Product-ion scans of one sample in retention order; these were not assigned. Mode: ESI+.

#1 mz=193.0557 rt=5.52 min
104.023 78
115.054 74
124.086 67
132.031 124
133.041 117
134.014 85
135.040 99
138.031 113
141.066 117
146.107 113
147.038 156
151.108 71
152.036 191
152.068 71
161.035 879
170.040 999
171.080 124
172.085 89
175.047 184
175.967 89
178.022 390
179.043 337
183.963 99
184.052 305
185.054 128
191.016 120
191.110 92
193.053 900

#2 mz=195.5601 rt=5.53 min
128.062 50
129.071 49
130.017 40
133.037 87
133.085 40
134.020 44
152.029 116
161.034 791
162.035 51
169.996 43
170.041 999
171.081 56
173.044 44
173.087 40
174.968 102
176.053 44
179.044 288
182.052 210
184.051 77
193.057 506

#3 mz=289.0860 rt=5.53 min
125.005 46
137.130 47
147.036 43
156.099 47
160.025 55
161.032 52
173.094 51
175.036 168
187.037 107
197.018 52
211.074 52
212.080 46
214.067 52
223.034 57
229.088 190
250.122 46
251.063 60
257.033 90
257.062 356
259.061 56
266.067 718
266.236 53
266.271 48
268.708 81
268.809 44
269.077 107
275.075 999
285.044 70

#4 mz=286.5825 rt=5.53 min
125.061 85
131.047 79
152.030 91
161.034 79
165.069 75
166.039 107
167.074 79
170.043 101
175.036 113
176.035 88
181.084 85
187.219 75
193.159 88
195.074 101
196.995 104
217.199 79
218.040 82
229.086 540
230.078 129
248.059 185
249.182 101
257.063 229
261.006 110
265.832 82
266.070 613
275.076 999
281.014 91
284.076 82

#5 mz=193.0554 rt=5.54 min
105.025 65
124.971 108
133.028 49
133.038 74
135.046 99
143.023 192
147.038 90
150.030 71
152.029 96
153.069 71
155.080 59
155.975 87
161.043 226
162.987 84
168.957 133
170.040 798
170.180 80
175.076 59
178.026 179
179.038 62
181.042 62
183.860 56
184.051 167
184.943 99
185.066 84
187.029 65
191.050 53
193.055 999

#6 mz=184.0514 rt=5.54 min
84.959 127
97.964 139
113.961 72
125.985 68
141.962 418
142.985 103
143.054 115
152.029 159
155.086 167
159.964 203
161.032 418
162.102 127
163.079 139
170.039 999
172.970 68
176.014 159
177.975 123
179.044 474
180.048 159
182.052 195

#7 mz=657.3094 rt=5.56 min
129.055 10
187.095 24
204.065 9
227.088 28
229.090 17
245.134 23
267.119 33
287.156 10
300.086 9
321.044 11
413.177 140
414.174 30
415.072 9
423.496 9
424.138 11
425.709 11
426.322 10
453.207 54
454.213 17
455.206 8
498.772 9
505.116 8
530.274 8
564.096 10
599.669 11
633.247 9
653.698 9
657.306 999

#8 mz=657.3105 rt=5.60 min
180.065 14
187.096 64
209.080 21
216.858 15
227.084 58
227.125 16
228.091 14
245.134 58
266.068 16
267.121 30
357.114 18
373.187 14
374.179 14
377.243 13
407.332 13
409.772 15
413.176 153
414.178 39
420.979 13
430.221 14
453.212 90
454.206 19
490.067 14
554.972 15
569.870 13
620.053 17
634.547 14
657.310 999

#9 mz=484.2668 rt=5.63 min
119.083 153
145.098 150
173.096 161
205.102 312
213.089 276
233.154 181
235.148 181
261.161 506
271.149 150
279.172 487
284.175 194
287.177 244
297.158 148
303.209 260
319.172 167
359.240 616
360.239 219
377.248 827
395.254 153
403.221 509
405.245 435
413.271 452
421.235 471
423.249 214
467.241 999
467.327 268
468.237 235
484.265 725

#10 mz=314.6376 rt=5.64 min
84.960 86
129.022 145
149.060 320
163.058 81
168.091 89
175.076 109
179.085 94
205.067 76
206.078 330
215.082 86
219.084 107
219.115 122
225.090 81
227.102 99
231.099 493
231.131 104
239.099 127
240.081 150
240.108 999
240.302 89
249.115 796
251.108 147
257.081 137
262.102 379
271.109 236
274.083 79
287.181 89
297.112 97

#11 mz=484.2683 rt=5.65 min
120.089 205
135.079 210
169.096 254
195.115 242
205.101 294
215.147 262
219.120 258
223.153 222
233.135 322
246.140 254
261.167 210
273.161 403
327.240 205
341.224 282
359.234 709
360.237 298
361.243 346
377.247 814
378.240 528
395.254 242
403.227 218
405.237 359
413.266 834
421.231 483
467.229 475
467.322 218
468.241 387
484.272 999

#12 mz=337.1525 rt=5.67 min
87.077 20
101.059 20
123.116 18
183.047 20
190.105 23
195.076 39
201.162 18
202.166 21
215.073 28
221.160 21
234.104 21
240.109 23
257.118 21
272.065 20
272.123 24
276.848 19
296.074 19
299.896 21
308.865 20
312.923 27
314.922 26
317.891 18
325.011 19
327.347 18
328.076 18
330.929 32
335.216 31
337.155 999

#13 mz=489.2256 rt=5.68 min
127.037 134
133.091 122
177.087 130
223.048 114
238.155 138
261.182 909
262.174 138
332.866 138
348.850 122
350.874 118
359.863 126
368.824 118
368.880 145
370.884 142
388.033 150
389.863 130
392.835 145
397.279 114
401.249 134
421.413 126
428.857 169
446.330 114
446.859 130
450.833 173
464.875 185
472.159 138
487.187 145
489.227 999

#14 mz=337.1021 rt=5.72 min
86.065 77
129.061 55
131.080 67
173.093 52
175.100 72
177.032 57
182.922 57
216.096 57
219.059 77
229.085 79
235.176 57
243.089 59
260.010 52
276.906 62
278.048 64
281.047 121
284.072 57
292.088 82
294.917 69
295.091 57
312.046 67
312.934 112
313.930 87
320.090 67
322.197 74
333.952 62
335.137 57
337.106 999

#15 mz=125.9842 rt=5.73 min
84.958 999
102.972 163
102.988 76
123.978 95
125.984 53

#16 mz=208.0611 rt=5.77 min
123.020 69
132.013 48
143.082 60
143.995 107
147.006 48
148.859 76
149.027 69
151.152 79
158.038 86
160.030 65
162.005 107
165.066 76
168.058 86
169.033 74
174.036 57
174.983 58
175.170 79
176.044 213
184.042 55
184.057 65
185.046 999
194.050 657
195.110 55
196.039 50
196.916 77
199.059 95
206.059 57
208.060 690

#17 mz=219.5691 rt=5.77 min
83.047 73
114.971 195
116.968 69
123.117 83
128.945 83
137.988 93
142.076 89
146.956 149
152.111 79
158.022 106
159.097 126
160.124 155
169.979 109
171.046 79
176.040 93
194.051 149
195.054 106
196.022 99
197.054 291
198.878 83
200.047 83
201.045 93
201.162 291
206.999 109
207.014 109
207.045 999
208.064 672
217.136 83

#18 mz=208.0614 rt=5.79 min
105.064 41
125.991 40
148.025 41
155.086 51
170.022 64
171.079 65
176.041 134
185.046 999
185.077 43
194.045 286
195.050 64
196.042 40
197.052 98
198.059 58
199.065 60
200.044 76
208.060 337

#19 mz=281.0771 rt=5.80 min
167.074 6
180.082 7
181.086 23
196.110 10
224.102 14
238.161 5
248.143 6
266.143 6
268.065 5
281.077 999

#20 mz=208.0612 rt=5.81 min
116.995 43
127.977 56
141.064 49
143.080 58
147.019 128
155.036 54
167.031 60
168.197 65
169.103 47
170.022 101
173.022 61
174.982 47
176.042 76
183.070 41
184.962 117
185.047 999
194.021 54
194.050 820
195.055 65
196.044 54
197.058 85
199.058 171
201.056 45
201.898 56
202.086 61
206.053 58
208.062 577

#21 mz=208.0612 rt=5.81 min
81.066 67
84.958 78
123.995 89
125.950 62
129.068 73
143.995 65
146.016 92
147.017 89
155.085 283
162.046 75
167.038 81
170.020 110
171.078 145
174.983 132
176.037 127
181.066 67
183.083 70
185.046 999
185.096 65
185.238 67
187.078 81
194.051 541
199.051 92
199.078 191
199.235 105
200.083 81
203.061 75
208.063 646

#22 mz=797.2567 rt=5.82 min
281.077 999
282.081 204
299.087 324
300.089 48
539.167 367
540.169 121

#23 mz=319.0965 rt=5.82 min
159.119 45
196.104 43
219.174 168
259.097 91
281.076 277
290.065 40
296.080 150
299.090 91
305.084 999
306.088 51

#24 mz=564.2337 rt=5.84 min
148.094 56
181.090 95
196.112 72
259.096 410
260.095 89
281.077 254
282.072 54
284.165 45
299.085 115
304.150 151
306.144 999
307.150 126
313.140 41
324.158 118
337.102 113
404.683 45
515.423 42

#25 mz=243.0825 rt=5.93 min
113.963 200
115.961 209
121.103 236
128.059 245
131.964 281
134.012 563
147.046 227
154.991 191
167.016 218
175.038 999
176.046 227
180.930 209
187.042 245
188.068 209
188.987 191
199.072 263
203.031 200
211.058 354
214.068 263
215.018 182
221.008 245
226.977 209
227.070 654
228.083 309
230.936 182
231.933 236
232.076 726
240.933 263

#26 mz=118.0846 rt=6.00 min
115.501 128
118.085 999

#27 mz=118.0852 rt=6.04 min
105.931 64
118.085 999

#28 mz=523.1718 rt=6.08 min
265.082 999
266.085 126
281.077 179
299.087 60

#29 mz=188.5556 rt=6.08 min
152.085 102
153.977 121
155.074 87
156.027 158
157.018 121
167.035 87
175.800 79
176.041 999
176.965 53
177.047 106
177.211 57
177.789 41
185.044 392

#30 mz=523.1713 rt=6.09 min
265.082 999
266.085 145
281.077 182
299.087 63

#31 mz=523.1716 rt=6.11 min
259.096 155
260.095 108
261.099 113
262.103 110
265.081 999
266.086 182
278.068 60
281.076 349
287.072 49
296.079 125
299.088 57
333.067 80
401.114 92
410.124 52
416.115 63
521.156 65

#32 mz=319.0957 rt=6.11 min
167.036 47
176.039 47
189.053 57
205.048 107
217.048 54
226.064 61
229.050 40
241.085 63
243.065 41
259.095 332
260.099 56
278.070 168
281.077 354
287.075 323
288.074 47
296.080 895
296.286 41
297.080 89
299.087 90
305.085 999
306.089 88
308.086 41
315.056 72
317.094 45

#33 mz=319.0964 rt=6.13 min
182.075 41
189.055 43
205.050 82
217.048 65
229.048 47
241.085 64
243.067 48
259.096 350
260.097 63
278.069 104
281.076 250
287.074 304
296.080 855
297.085 44
299.089 90
305.084 999
306.091 80
308.091 53
317.091 47

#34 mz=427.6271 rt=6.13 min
205.050 41
259.095 187
287.075 267
288.076 41
296.079 354
305.085 139
315.053 63
333.063 147
361.059 51
379.066 62
407.118 141
416.119 999
417.128 108
425.125 310

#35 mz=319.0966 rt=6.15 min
167.012 50
198.067 57
201.053 64
217.050 50
226.057 82
228.840 44
243.063 54
259.094 355
260.100 91
278.069 74
281.081 354
287.072 285
289.074 49
296.081 947
299.094 74
305.001 48
305.084 999
308.091 118
315.053 130
317.097 89

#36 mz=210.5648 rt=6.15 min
128.068 48
155.017 53
157.054 43
161.017 56
162.010 54
167.034 207
176.041 897
176.204 91
185.046 999
194.050 279
194.855 41
197.055 205
199.060 56
200.051 50
200.239 51
206.065 55
208.059 376
209.059 59

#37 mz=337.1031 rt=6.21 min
89.059 55
151.107 62
159.120 38
201.050 48
212.921 72
213.004 57
217.158 110
227.186 55
229.087 52
245.032 36
247.053 62
269.915 81
273.884 38
276.908 88
277.138 62
282.871 76
287.070 45
292.967 50
293.140 74
294.871 50
294.915 100
297.285 91
308.899 69
312.921 117
329.163 41
333.083 57
335.221 212
337.106 999

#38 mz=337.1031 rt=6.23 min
83.047 100
97.064 158
120.927 91
135.113 91
140.056 129
157.057 158
157.093 112
231.928 108
235.172 116
237.151 112
238.002 100
238.026 104
242.985 116
247.116 100
256.975 104
258.894 104
272.888 95
284.877 137
287.120 141
289.030 100
303.896 145
311.903 108
315.086 211
326.111 108
326.862 112
334.060 166
335.221 133
337.102 999

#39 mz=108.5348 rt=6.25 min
87.004 161
95.998 127
98.267 97
98.298 79
98.511 999
98.649 60
105.933 112

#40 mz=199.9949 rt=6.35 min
74.928 54
89.964 147
93.069 118
111.075 108
112.004 137
117.971 127
128.954 122
131.973 118
134.935 118
140.947 132
141.020 171
153.961 152
155.057 118
158.002 113
169.058 98
174.978 186
176.016 250
176.042 103
176.979 578
177.953 171
178.991 113
182.993 132
185.049 206
194.047 465
194.983 132
195.987 59
198.043 269
199.996 999

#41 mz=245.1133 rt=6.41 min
90.974 85
131.045 298
133.066 132
157.989 147
159.001 70
159.057 81
168.085 108
171.067 74
173.136 58
175.047 166
180.963 105
188.113 97
189.053 999
191.035 74
198.954 128
203.033 97
205.051 62
220.981 77
222.852 116
222.981 108
226.232 108
229.081 197
234.072 85
236.081 139
237.066 135
240.970 124
243.092 85
245.113 871

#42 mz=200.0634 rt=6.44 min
125.003 384
134.012 584
143.084 353
147.039 400
150.025 369
154.020 369
155.083 738
158.032 461
158.962 430
161.002 507
165.049 522
167.110 338
174.976 353
175.964 430
176.042 338
176.212 400
176.958 369
176.978 538
177.051 415
177.938 338
177.980 599
185.045 353
186.055 338
188.829 400
189.061 415
194.992 999
198.051 492
200.060 615

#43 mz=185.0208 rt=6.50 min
84.957 107
115.966 215
125.974 255
140.029 188
142.984 510
155.093 174
160.972 101
161.037 771
161.966 127
163.957 221
170.036 999
171.044 255
173.054 241
174.969 188
176.037 221
179.046 375
179.976 114
182.051 154
183.077 201

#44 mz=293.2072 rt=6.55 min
81.068 37
87.056 26
90.969 27
109.071 54
124.118 33
135.111 27
183.134 41
198.142 26
201.945 34
211.963 34
236.911 47
251.042 41
251.067 110
252.068 99
253.213 26
258.051 38
259.114 29
263.120 30
263.973 33
269.080 56
271.111 36
275.191 47
277.906 59
281.922 48
282.880 30
289.074 27
290.081 26
293.205 999

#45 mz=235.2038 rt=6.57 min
85.098 76
99.986 145
100.996 82
113.096 105
134.104 89
135.114 92
147.114 118
155.034 105
160.069 92
161.132 62
175.096 92
175.144 92
189.080 39
191.185 99
193.946 92
195.071 145
202.949 76
211.956 72
216.921 105
217.195 253
230.286 66
230.989 76
231.085 158
232.087 85
235.204 999

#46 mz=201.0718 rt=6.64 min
114.975 186
122.951 206
138.966 146
139.022 213
140.960 333
147.116 213
158.966 420
159.045 220
169.188 140
170.036 193
170.931 246
172.051 140
173.097 113
176.973 559
178.053 673
178.115 186
179.052 226
181.989 120
187.062 999
190.236 140
192.068 193
194.986 246
195.981 107
199.072 146
201.071 380

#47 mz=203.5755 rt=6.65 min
142.950 46
149.010 46
159.044 46
161.044 84
168.977 54
169.050 236
170.042 48
171.042 49
178.054 999
179.060 52
187.060 674
189.797 69
190.067 216
192.065 189
192.181 51
199.071 86
200.047 45
201.029 43
201.071 581

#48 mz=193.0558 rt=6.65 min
124.036 83
129.063 81
135.043 120
141.070 62
151.043 138
152.025 83
153.949 49
167.079 52
168.054 68
169.045 164
170.043 159
171.008 70
171.893 73
172.021 65
173.095 78
178.058 999
179.059 81
185.099 57
187.062 642
188.061 127
190.067 432

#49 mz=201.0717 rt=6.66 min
119.088 82
140.956 65
142.034 106
145.070 72
148.982 95
149.032 109
150.023 123
155.082 55
157.084 82
158.956 65
166.053 82
168.966 61
169.060 259
171.037 78
171.983 119
173.122 109
174.982 55
176.972 130
176.986 147
177.090 164
177.977 55
178.055 999
181.986 164
187.059 641
187.224 85
189.872 123
190.065 89
201.072 737

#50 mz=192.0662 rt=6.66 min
124.015 114
140.029 125
144.089 77
145.045 88
158.070 169
159.080 99
169.052 187
170.043 202
171.053 118
171.091 147
178.055 999
178.109 121
179.045 154
179.945 88
185.959 55
187.061 628
190.068 430
192.068 298

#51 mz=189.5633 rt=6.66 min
113.962 137
128.062 130
132.059 123
149.040 198
165.944 157
169.049 370
173.098 164
178.055 800
178.989 137
186.054 123
186.919 144
187.063 999

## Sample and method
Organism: Citrus sinensis
Mass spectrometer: maXis 4G
Preparation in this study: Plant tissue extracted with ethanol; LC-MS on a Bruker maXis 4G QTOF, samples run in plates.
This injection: genotype: rootstock: Cleopatra Mandarin; material: Leaf; strain: Temple; hlb disease rating: 3
Dataset: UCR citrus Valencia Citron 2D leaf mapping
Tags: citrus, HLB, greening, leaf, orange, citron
